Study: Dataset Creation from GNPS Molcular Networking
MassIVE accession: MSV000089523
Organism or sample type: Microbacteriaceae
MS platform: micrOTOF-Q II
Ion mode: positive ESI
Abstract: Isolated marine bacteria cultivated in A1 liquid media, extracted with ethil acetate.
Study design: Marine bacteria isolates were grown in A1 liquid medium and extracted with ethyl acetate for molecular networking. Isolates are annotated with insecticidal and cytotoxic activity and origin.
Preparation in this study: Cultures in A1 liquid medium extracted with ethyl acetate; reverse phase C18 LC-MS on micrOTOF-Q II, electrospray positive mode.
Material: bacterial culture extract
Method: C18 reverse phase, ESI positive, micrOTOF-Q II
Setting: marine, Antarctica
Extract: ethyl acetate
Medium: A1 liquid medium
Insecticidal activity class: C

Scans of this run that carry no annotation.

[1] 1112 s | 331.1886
M/Z,height (%)
95.0810,6.8
98.9797,70.3
99.9811,3.1
102.0539,3.8
105.0566,5.5
113.0967,3.1
117.0663,3.6
131.0797,3.9
273.0873,3.9
276.2040,3.6
277.2140,6.2
278.2101,5.9
279.2371,3.4
289.1187,3.4
293.2140,7.8
295.2092,4.7
313.1931,3.6
331.1867,100.0

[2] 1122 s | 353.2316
M/Z,height (%)
91.0495,4.3
105.0634,5.0
106.0621,3.5
107.0451,2.9
112.0711,3.4
114.0927,2.9
115.0522,3.3
117.0713,7.9
119.0850,3.2
125.0607,3.9
128.0582,3.5
147.0781,2.9
151.0676,2.9
273.2046,3.8
276.1779,3.0
278.0992,3.0
283.1982,3.8
286.8346,2.7
287.1572,3.3
289.2160,6.0
291.2099,3.4
297.1003,3.4
298.2070,3.2
301.0576,2.8
301.2078,5.8
305.1737,7.4
306.1628,3.5
307.2485,3.7
309.2529,12.4
310.8720,3.8
311.3031,2.7
317.1788,12.5
319.2323,7.5
335.2337,5.4
351.2110,65.2
353.2298,100.0

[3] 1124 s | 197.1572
M/Z,height (%)
93.0584,28.0
95.0783,100.0
97.0686,26.1
98.0547,35.0
100.0178,18.5
109.0971,84.7
110.0978,49.0
112.0786,25.5
115.0542,29.9
123.1129,22.3
127.1124,59.9
127.8429,10.8
138.0595,20.4
169.1820,27.4

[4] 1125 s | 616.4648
M/Z,height (%)
117.0878,24.8
263.1313,9.5
291.2114,28.4
307.2005,10.3
309.1904,21.2
311.2206,10.6
329.1664,8.6
331.1857,93.0
332.1963,19.3
333.2037,62.7
334.2104,12.3
335.2175,24.5
337.2202,11.7
349.2590,27.5
350.1687,7.9
351.2255,11.1
355.2661,12.3
369.2778,8.3
372.2721,8.6
387.2282,8.9
389.1916,9.7
390.1494,16.2
398.1154,9.7
403.2110,10.5
405.3339,7.8
407.2977,15.0
425.3000,18.3
442.2864,9.7
489.2293,9.1
542.3911,7.9
580.3232,8.7
599.4246,90.3
600.4610,20.7
601.4307,7.9
613.3118,7.9
616.4557,100.0

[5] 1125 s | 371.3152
M/Z,height (%)
268.2619,100.0
269.2657,21.0
311.2042,4.2
353.2399,11.3
355.2648,5.7

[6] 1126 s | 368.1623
M/Z,height (%)
95.0757,4.4
98.0567,5.2
101.0443,4.6
105.0678,10.3
106.0974,6.0
107.0526,9.0
112.0476,4.9
131.0425,4.4
141.0678,5.1
160.0446,4.7
237.0661,7.9
255.0760,25.2
256.0786,8.9
268.2653,25.8
273.1003,4.4
275.2012,8.6
277.1485,4.8
296.2002,7.9
303.1910,4.8
311.1978,6.9
317.2174,12.8
321.2207,6.3
322.1516,100.0
323.1561,12.8
323.2623,4.9
331.2050,9.3
333.2188,11.9
334.2449,7.8
335.2166,7.1
339.2712,4.4
349.1831,6.9
350.1537,4.6
351.2625,5.2
353.0812,4.6
353.2380,5.1
366.1947,6.8

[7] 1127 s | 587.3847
M/Z,height (%)
98.0914,6.0
305.1301,0.8
307.1798,0.9
309.2145,1.1
311.2208,0.9
326.1237,1.0
331.1675,1.6
333.1925,1.7
335.2593,1.0
337.2380,1.0
350.2273,0.9
351.2192,1.2
363.1464,1.0
364.2646,1.0
394.3020,4.9
395.3226,1.2
412.2748,0.9
422.2891,0.8
440.3182,13.4
441.3141,6.6
442.3366,0.9
499.2884,0.8
515.3579,5.1
516.3719,2.0
517.3746,0.8
550.3171,1.3
552.3152,1.0
557.3699,17.0
558.3837,7.8
559.3803,0.8
569.3733,7.9
570.3724,5.1
571.2078,0.9
584.2937,0.8
585.3318,0.9
587.3807,100.0

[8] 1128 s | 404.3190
M/Z,height (%)
91.0457,4.7
105.0694,5.9
109.0926,5.2
117.0737,4.5
119.0847,4.9
337.2469,11.1
338.2478,6.1
351.2448,4.3
353.2369,4.9
355.2519,6.5
367.2221,6.8
368.2930,35.6
369.2721,13.0
370.2776,4.4
371.2499,4.9
386.3034,100.0
387.3011,33.2
388.3009,4.4

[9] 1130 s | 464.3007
M/Z,height (%)
91.0496,3.0
103.0489,2.3
105.0640,1.7
116.0748,1.4
123.0330,1.4
160.0705,1.5
266.1037,1.4
286.1238,2.4
307.0914,1.6
351.2184,3.8
353.2463,4.9
381.2356,2.2
388.1252,1.4
390.2014,1.5
391.2520,1.7
393.2710,2.3
396.2895,1.6
411.2979,3.0
412.2883,3.0
413.2997,8.7
414.3097,4.3
415.3219,1.9
422.2650,1.7
426.2935,1.4
428.3201,1.6
429.3044,2.1
430.2936,1.5
431.2820,3.4
432.2529,1.6
444.2163,1.5
445.2394,2.2
447.2662,2.6
448.3049,8.1
461.7258,1.6
462.2745,3.3
464.2961,100.0

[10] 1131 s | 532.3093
M/Z,height (%)
93.0667,2.8
98.0034,6.2
99.0222,4.0
107.0427,5.6
109.1221,2.8
110.0573,3.9
126.0357,11.6
127.0438,4.3
187.0281,2.4
187.1413,2.7
279.1945,3.2
291.1144,2.7
295.2285,3.4
300.1321,3.2
307.1764,5.3
335.2165,2.3
337.2483,2.7
355.2553,11.3
356.2625,3.6
356.3974,2.6
373.2760,7.3
374.2862,2.5
383.3307,2.4
389.2501,3.5
411.1458,2.5
430.1749,2.5
479.2687,4.0
496.3162,2.5
497.3277,2.5
498.2980,3.6
513.2935,2.4
514.2899,16.3
515.2829,12.0
529.2389,2.8
530.2731,5.5
532.3076,100.0

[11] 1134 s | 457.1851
M/Z,height (%)
275.1986,4.1
293.2138,8.5
296.1100,4.2
314.1283,100.0
315.1293,23.5
342.1237,34.5
343.1236,10.3
360.2893,13.0
378.3018,14.5
406.2908,39.5
423.2352,4.5
424.2963,18.0
455.2538,4.9

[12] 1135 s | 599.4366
M/Z,height (%)
106.0645,40.0
117.0877,79.2
121.0300,44.2
188.9997,40.8
269.1922,81.6
277.0543,73.3
288.1467,52.5
291.2557,45.0
294.1165,51.7
302.1866,40.0
307.1848,50.8
309.2018,100.0
312.2181,40.8
315.2336,42.5
320.1205,40.0
335.2467,39.2
349.2142,68.3
350.1619,42.5
355.2531,61.7
359.2118,65.8
371.1754,60.8
373.2511,75.8
393.2622,45.8
399.3185,43.3
437.3302,40.8
448.1567,40.0
454.2368,42.5
459.2644,43.3
463.2333,60.8
480.1928,40.0
556.3878,40.0
582.3171,40.8
583.2970,51.7
596.3596,52.5
597.2796,52.5
597.3947,47.5

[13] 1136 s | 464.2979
M/Z,height (%)
95.0426,0.8
105.0690,1.0
119.0896,0.7
121.0951,0.6
269.2001,0.7
273.1816,0.7
311.2397,0.7
317.2177,0.8
327.2021,0.8
333.1979,1.0
351.2164,3.6
352.2109,1.5
353.2359,1.7
354.2373,0.8
355.2529,0.8
360.3074,0.7
395.2858,4.3
411.2751,2.0
413.3038,15.0
414.3006,2.1
427.3312,0.8
428.2878,0.7
430.2964,1.5
431.2981,1.0
446.2795,2.4
447.2862,0.8
448.2917,0.9
462.2426,1.5
464.2950,100.0

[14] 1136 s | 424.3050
M/Z,height (%)
275.1986,9.4
280.1429,100.0
281.1483,22.8
293.2090,17.2
308.1409,15.0
355.2645,4.0
360.2896,14.9
361.2881,6.3
373.2606,4.0
378.2990,17.9
379.3003,4.3
389.2640,4.3
406.2957,23.2
407.2948,5.8

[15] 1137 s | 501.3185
M/Z,height (%)
95.0435,84.7
105.0291,13.0
107.0477,12.6
111.0502,21.9
114.0409,12.6
241.0460,13.7
261.1790,14.9
267.0968,11.4
273.1241,20.5
275.1589,11.9
297.0977,12.1
300.1268,16.1
325.1378,21.2
325.2356,12.1
327.1641,14.2
338.1683,14.4
340.1558,20.5
351.2340,15.1
353.2378,26.3
354.2426,14.0
355.2598,100.0
356.2511,16.7
365.0419,12.1
371.2466,42.3
387.2443,15.8
403.2395,17.2
411.2780,21.9
448.2934,22.1
457.3377,12.1
464.2879,17.0
465.3101,29.5
483.2761,25.3
484.2997,21.4
486.2976,15.1
498.2715,26.3
499.3084,26.5

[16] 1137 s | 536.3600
M/Z,height (%)
95.0459,53.7
105.0660,5.5
111.0424,100.0
351.2340,12.2
353.2490,18.6
354.2430,6.9
355.2614,46.4
356.2629,11.4
369.2466,11.2
370.2426,5.5
371.2577,31.1
372.2650,9.7
373.2711,23.9
374.2784,5.1
387.2505,8.3
388.2549,4.8
389.2672,23.8
405.2652,7.4
447.2907,19.7
448.2882,5.5
465.3004,25.8
483.3120,16.6
534.2950,4.9

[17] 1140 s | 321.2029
M/Z,height (%)
93.0636,3.3
97.0569,4.7
103.0492,6.1
105.0430,2.9
107.0529,3.0
110.1008,3.6
111.0766,2.9
118.0612,4.7
119.0896,3.9
121.0709,2.5
122.0528,4.4
123.0638,4.7
126.0469,3.1
149.8713,2.5
164.0645,3.7
259.2122,4.0
262.2198,3.5
263.1900,3.6
265.1941,4.1
267.1795,3.9
273.2203,4.7
274.0254,3.8
276.1975,9.2
283.1280,2.9
286.1508,3.3
286.2513,3.7
287.2001,4.3
288.1449,2.7
303.2342,6.3
303.8796,2.8
304.1896,60.8
305.1915,12.3
319.2486,3.0
319.6959,3.0
321.1982,100.0

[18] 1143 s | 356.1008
M/Z,height (%)
117.0715,3.4
155.0524,2.6
253.0734,5.4
255.0931,18.3
256.1005,3.9
266.0824,3.9
281.0952,31.1
282.0994,37.6
283.0948,9.4
291.0739,4.3
293.0924,3.2
295.2466,2.6
309.0862,5.3
310.0990,60.7
311.1008,9.6
312.1027,4.3
328.1066,27.0
329.1017,5.6
338.0941,13.1
339.0874,5.7
339.2642,2.5
356.1043,100.0

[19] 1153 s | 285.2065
M/Z,height (%)
51.0187,10.1
91.0478,70.0
92.0520,12.1
93.0682,33.0
95.0872,25.6
101.0571,9.8
103.0527,8.0
105.0673,27.7
107.0819,48.3
108.0129,9.2
109.0969,60.6
112.1168,10.3
113.0944,100.0
114.1008,23.6
115.0540,19.0
121.0933,28.6
122.1033,9.2
123.1200,9.8
130.0614,8.9
131.0783,8.5
133.0989,18.1
136.0512,9.2
137.0833,8.7
141.0919,12.6
151.1126,9.4
155.0834,9.6
157.8593,10.1
193.1190,7.3
211.1329,7.3
221.1767,12.4
222.1880,8.0
249.1796,8.7
260.1706,8.0
265.1116,8.7
267.1776,22.7
269.1975,7.1

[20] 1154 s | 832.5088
M/Z,height (%)
105.0678,80.5
106.0760,11.0
269.1581,8.2
313.1588,4.6
316.1792,4.4
351.2044,6.0
445.2470,12.3
446.2451,6.6
447.2623,3.6
464.2842,7.3
507.3127,3.7
534.3166,3.4
815.4746,15.1
816.4780,24.3
817.4826,11.1
818.4803,4.1
832.5054,100.0

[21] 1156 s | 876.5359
M/Z,height (%)
105.0632,100.0
121.0576,17.2
131.0768,23.5
279.1526,21.3
289.0999,22.2
309.0851,16.3
309.1999,31.2
315.2173,20.4
327.2987,41.2
342.3832,17.2
358.2032,17.2
392.1290,20.4
424.3284,16.3
425.2230,19.0
433.2237,17.7
436.3095,16.3
442.3102,38.9
445.3402,35.3
473.2521,18.6
489.3518,18.6
490.2969,19.5
493.3363,16.7
495.3003,19.5
498.2829,16.7
499.2478,19.5
530.1758,18.6
548.1885,22.2
555.2227,20.4
593.3470,17.2
595.2318,18.1
596.3907,33.0
667.2740,16.7
669.1449,17.2
716.6531,17.2
860.4850,32.1
861.5142,51.6

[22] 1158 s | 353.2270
M/Z,height (%)
95.0094,3.1
104.0763,3.4
105.0331,2.7
107.0968,4.8
109.1024,4.9
126.0493,2.8
136.0705,2.9
147.0670,2.7
154.0646,3.9
272.2079,2.7
273.2050,5.6
276.2372,2.7
277.1709,4.1
280.0825,4.1
282.0900,3.0
283.1905,3.6
291.2497,3.4
294.2379,5.6
299.2128,3.1
300.2315,3.0
301.1997,3.0
302.2275,2.8
304.8325,2.9
305.1719,3.7
306.1583,3.9
308.1771,2.9
309.2830,3.2
310.0831,2.7
310.7684,3.0
317.2184,4.8
319.2244,4.1
329.0815,2.9
333.1891,3.3
336.0945,4.4
351.2067,13.4
353.2271,100.0

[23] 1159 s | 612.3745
M/Z,height (%)
103.0463,8.5
105.0678,83.3
106.0746,6.8
121.0637,12.5
133.0912,4.3
269.1517,27.2
270.1577,6.1
279.1550,4.6
283.1776,4.4
293.2013,4.4
295.1663,4.6
307.1883,8.6
309.1894,5.6
313.1807,24.5
315.1732,5.0
329.1630,7.1
353.2254,5.8
399.3135,9.2
401.2344,5.9
463.2815,5.3
489.2994,5.7
491.2845,20.4
492.2926,4.7
551.3346,4.4
595.3482,100.0
596.3499,34.1
597.3459,10.5
610.2566,6.3
612.3687,58.9

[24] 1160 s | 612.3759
M/Z,height (%)
103.0459,6.0
105.0693,100.0
106.0747,11.1
121.0595,9.5
133.0900,5.1
267.1817,4.1
269.1504,25.8
295.1676,6.3
296.1682,4.3
307.1813,5.0
310.1837,4.5
313.1763,23.4
314.1744,7.4
327.1897,5.5
332.1905,4.0
333.2093,4.9
341.2027,4.1
353.2318,6.2
357.2086,5.0
401.2271,6.9
491.2913,17.6
492.2831,7.3
595.3481,86.1
596.3442,29.5
597.3591,5.5
612.3688,76.9

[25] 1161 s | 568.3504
M/Z,height (%)
103.0465,4.9
105.0686,100.0
106.0708,9.5
121.0679,8.1
133.0836,5.0
269.1565,21.6
270.1678,5.7
279.1580,4.5
313.1879,17.1
315.1822,4.9
357.2117,4.0
403.2174,4.3
447.2645,11.4
448.2534,7.1
515.3182,5.0
551.3159,63.3
552.3282,22.6
553.3164,5.6
566.2983,4.6
568.3470,31.6

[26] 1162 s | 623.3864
M/Z,height (%)
105.0675,100.0
107.0804,11.1
121.0574,26.5
131.0864,10.0
133.0816,10.3
269.1555,12.9
277.1789,12.5
289.2188,9.8
293.1855,10.8
303.1178,10.6
309.1832,19.9
315.2000,9.5
330.1266,10.3
331.1757,21.2
333.2070,37.3
350.2001,13.2
355.2408,14.6
411.2683,11.3
413.2832,21.2
414.2693,9.2
415.2783,10.0
445.0435,9.0
445.2504,20.4
447.1835,9.3
470.2520,10.0
487.2629,9.2
503.2867,9.3
533.3163,10.8
553.6566,8.5
581.3024,16.1
582.3153,15.8
603.3410,12.5
604.3510,14.0
620.3702,19.0
621.2119,14.6
621.3970,33.0

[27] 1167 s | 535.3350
M/Z,height (%)
103.0505,8.3
105.0677,100.0
106.0721,10.6
119.0769,6.8
121.0620,20.5
122.0627,4.0
133.0863,4.4
269.1609,7.2
355.2545,8.9
401.2405,6.5

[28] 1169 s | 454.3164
M/Z,height (%)
105.0680,6.9
107.0836,4.6
119.0836,4.1
337.2501,4.3
355.2619,100.0
356.2648,22.1
373.2716,13.8
401.2665,41.3
402.2699,9.8
454.3143,12.0

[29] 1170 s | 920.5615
M/Z,height (%)
105.0692,97.6
106.0723,52.6
121.0709,14.0
122.0636,14.0
155.1308,15.5
173.1075,12.8
255.1288,13.4
294.0796,13.1
298.0401,13.1
315.0764,15.2
325.1074,17.3
339.2141,16.1
361.1463,13.1
437.1776,13.7
459.2570,15.5
460.2564,14.9
461.2694,20.1
479.1527,14.0
484.2890,13.4
485.2798,25.5
486.3112,100.0
487.2880,35.0
488.1661,13.7
488.2605,15.2
488.4177,15.2
492.2953,13.4
510.2148,17.6
534.2794,16.4
590.0566,14.0
595.3094,17.3
603.3436,16.1
671.5070,15.8
680.3145,14.6
904.5652,16.1
905.3817,14.9
905.5430,45.0

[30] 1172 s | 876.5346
M/Z,height (%)
104.0560,20.5
105.0672,100.0
106.0705,54.2
119.0867,16.5
121.0663,90.9
122.0753,10.7
133.0947,21.6
150.0925,9.4
296.1398,12.9
297.1460,9.1
314.1303,11.8
355.2583,14.9
356.2655,11.3
360.1426,18.3
377.2646,10.5
397.2965,11.3
404.1072,10.3
410.2063,10.0
413.2756,14.2
423.2757,11.1
426.2777,9.3
427.2721,9.6
442.2838,14.3
443.2339,58.6
454.3105,15.6
456.2943,9.8
459.2749,16.5
462.2443,9.3
463.1687,11.1
463.2756,10.2
523.1270,9.3
655.8180,9.3
770.6502,11.1
860.5083,53.2
861.4862,28.0
862.4854,17.8
